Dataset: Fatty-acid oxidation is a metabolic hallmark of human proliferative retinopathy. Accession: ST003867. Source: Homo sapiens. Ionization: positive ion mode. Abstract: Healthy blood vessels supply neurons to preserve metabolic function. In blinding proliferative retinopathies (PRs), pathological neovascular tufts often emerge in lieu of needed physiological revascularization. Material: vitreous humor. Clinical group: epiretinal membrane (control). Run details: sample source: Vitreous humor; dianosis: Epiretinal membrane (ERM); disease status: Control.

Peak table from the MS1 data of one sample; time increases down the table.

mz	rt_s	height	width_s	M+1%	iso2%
117.980	513	8.2e4	9	-	-
185.983	513	7.8e4	10	21	-
148.097	513	7.6e4	11	-	-
118.967	513	6.4e4	8	-	-
263.918	513	4.8e4	12	-	-
226.012	514	4.5e5	9	-	-
181.014	514	1.8e5	9	-	-
187.984	514	1.1e5	9	-	-
131.534	514	9.0e4	12	-	-
156.991	514	7.6e4	10	-	-
190.978	514	6.9e4	11	-	-
304.921	514	5.7e4	8	-	-
306.917	514	4.9e4	7	-	-
137.998	514	4.8e4	14	-	-
263.895	514	4.7e4	7	-	-
144.989	514	9.2e4	10	-	-
155.107	514	7.3e4	55	-	-
158.972	514	6.1e4	14	-	-
111.522	514	4.6e4	7	-	-
160.097	515	3.2e5	4	8	-
184.018	515	7.2e4	8	-	-
110.009	516	9.4e5	2	-	-
104.071	516	2.5e5	4	-	-
130.017	517	3.8e5	2	-	-
161.038	517	4.6e4	7	-	-
83.037	518	2.0e5	3	-	-
73.532	518	1.9e5	2	-	-
98.961	518	7.6e4	6	-	-
318.937	518	6.3e4	10	-	-
157.086	518	4.8e4	5	-	-
206.140	519	4.0e5	9	11	-
257.939	519	3.6e5	5	-	-
298.966	519	2.7e5	5	-	-
163.075	519	1.8e5	99	-	-
165.114	519	1.4e5	21	-	-
259.935	519	9.4e4	7	-	-
244.002	519	6.1e4	2	-	-
205.004	519	5.7e4	9	-	-
153.029	519	5.5e4	2	-	-
293.047	519	3.9e5	4	-	-
94.544	519	1.1e5	5	-	-
275.950	519	1.0e5	6	-	-
300.961	519	9.5e4	4	-	-
237.021	519	8.5e4	5	-	-
295.969	519	8.4e4	7	-	-
110.012	519	7.4e4	6	-	-
251.951	519	6.4e4	6	-	-
143.107	519	5.4e4	32	-	-
343.925	519	5.4e4	3	-	-
261.932	519	4.8e4	5	-	-
404.910	519	4.6e4	3	-	-
277.073	520	9.6e5	4	12	4
83.037	520	4.9e5	6	-	-
193.063	520	3.3e5	7	-	-
286.959	520	3.0e5	5	-	-
240.953	520	2.1e5	4	-	-
310.975	520	1.8e5	5	-	-
323.091	520	1.6e5	6	-	-
245.995	520	1.1e5	5	-	-
95.545	520	1.1e5	3	-	-
180.073	520	8.6e4	6	-	-
280.993	520	8.2e4	3	-	-
332.964	520	7.9e4	3	-	-
74.531	520	7.3e4	5	-	-
384.926	520	6.1e4	4	-	-
74.032	520	5.3e4	5	-	-
150.824	520	4.8e4	5	-	-
83.536	520	8.1e5	5	-	-
124.041	520	5.7e5	5	-	-
291.977	520	5.5e5	7	23	26
309.975	520	4.9e5	5	-	-
152.033	520	4.8e5	5	12	21
268.948	520	4.3e5	4	-	-
337.969	520	4.1e5	4	33	28
114.558	520	4.0e5	6	-	-
164.067	520	3.5e5	6	-	-
146.030	520	3.2e5	7	-	-
110.011	520	2.4e5	3	-	-
218.984	520	2.3e5	4	21	-
423.955	520	2.0e5	5	-	-
182.962	520	1.9e5	5	-	-
311.972	520	1.9e5	5	31	-
314.953	520	1.5e5	3	-	-
400.939	520	1.4e5	4	-	-
151.246	520	1.3e5	7	-	-
288.956	520	1.3e5	5	-	-
165.051	520	1.1e5	6	-	-
327.985	520	1.1e5	4	-	-
296.943	520	1.1e5	4	-	-
255.939	520	9.6e4	8	-	-
202.971	520	9.4e4	4	-	-
382.941	520	9.1e4	6	-	-
201.974	520	8.4e4	4	-	-
150.826	520	8.3e4	6	-	-
71.029	520	8.0e4	4	-	-
161.980	520	7.8e4	7	-	-
141.006	520	7.3e4	6	-	-
103.050	520	7.2e4	3	-	-
166.064	520	6.6e4	4	-	-
252.948	520	6.5e4	4	-	-
316.951	520	6.2e4	3	-	-
336.935	520	5.9e4	3	-	-
129.016	520	5.3e4	5	-	-
183.963	520	5.3e4	5	-	-
102.022	520	5.2e4	5	-	-
110.020	520	5.1e4	5	-	-
340.968	520	4.9e4	3	-	-
258.940	520	4.6e4	6	-	-
95.044	521	8.8e5	6	-	-
224.990	521	8.7e5	5	10	13
94.545	521	8.4e5	6	-	-
94.547	521	5.5e5	5	-	-
73.532	521	3.5e5	3	-	-
200.973	521	3.1e5	5	-	-
141.051	521	2.9e5	6	17	18
83.039	521	2.8e5	5	-	-
355.980	521	2.7e5	4	33	29
83.015	521	2.4e5	6	-	-
170.047	521	2.3e5	7	10	-
270.946	521	2.1e5	4	-	-
269.011	521	1.6e5	5	-	-
269.949	521	1.5e5	4	-	-
287.959	521	1.3e5	4	-	-
425.952	521	1.3e5	5	-	-
179.991	521	1.2e5	8	-	-
424.956	521	1.2e5	5	-	-
258.964	521	8.8e4	5	-	-
401.940	521	8.6e4	3	-	-
395.960	521	8.3e4	3	23	32
382.928	521	8.1e4	5	-	-
405.957	521	7.2e4	6	-	-
315.954	521	6.6e4	4	-	-
184.960	521	5.8e4	4	-	-
468.914	521	5.3e4	4	-	-
228.105	521	5.3e4	6	-	-
384.938	521	5.2e4	3	-	-
115.557	521	5.2e4	7	-	-
263.982	521	4.7e4	6	-	-
289.957	521	4.6e4	3	-	-
203.007	521	4.0e5	8	14	-
268.961	521	3.4e5	7	20	30
100.024	521	2.6e5	6	-	-
268.014	521	2.3e5	5	20	-
250.950	521	2.0e5	6	-	-
91.542	521	1.5e5	5	-	-
378.996	521	1.1e5	5	20	-
316.987	521	1.1e5	4	-	-
239.016	521	9.8e4	4	-	-
155.030	521	9.2e4	7	-	-
281.980	521	8.6e4	5	-	-
227.984	521	7.6e4	4	-	-
383.929	521	7.2e4	4	-	-
207.986	521	6.2e4	5	-	-
216.951	521	6.1e4	6	-	-
101.025	521	5.2e4	5	-	-
300.075	521	4.9e4	6	-	-
151.032	522	5.2e5	6	-	-
214.084	522	9.3e4	10	-	-
161.096	522	6.6e4	62	-	-
296.966	522	5.9e4	8	-	-
163.123	522	2.8e5	5	-	-
144.102	522	1.2e5	5	-	-
262.165	522	8.0e4	5	-	-
83.539	522	5.0e4	6	-	-
246.171	523	4.8e4	3	-	-
130.086	523	1.6e5	6	-	-
262.129	523	8.0e4	4	-	-
146.092	523	5.8e4	4	-	-
151.039	524	2.3e5	9	-	-
151.041	525	5.0e4	3	-	-
140.107	525	1.0e5	149	-	-
73.532	525	5.1e4	3	-	-
141.000	526	7.7e5	3	-	-
166.053	526	8.9e4	5	-	-
146.980	527	5.1e5	23	-	-
280.993	527	2.3e5	5	-	-
257.977	527	1.6e5	6	-	-
266.928	527	1.2e5	5	-	-
307.954	527	9.1e4	4	-	-
334.915	527	6.0e4	5	-	-
239.967	527	4.6e5	5	12	12
198.940	527	1.1e5	5	-	-
216.951	527	1.0e5	5	-	-
330.170	528	4.4e5	4	37	-
284.938	528	6.0e4	6	-	-
85.028	528	1.2e5	3	-	-
119.086	528	7.7e4	75	-	-
145.986	528	7.0e4	64	-	-
77.039	528	5.6e4	7	-	-
298.042	528	5.1e4	12	-	-
141.000	529	7.9e5	6	-	-
176.128	529	5.4e4	6	-	-
145.050	530	2.8e5	5	-	-
226.105	530	1.3e5	4	-	-
205.120	530	1.2e5	5	-	-
70.013	530	1.2e5	8	-	-
214.084	530	1.1e5	4	-	-
168.010	530	7.8e4	14	-	-
271.917	530	7.1e4	16	-	-
185.023	531	4.2e5	14	6	-
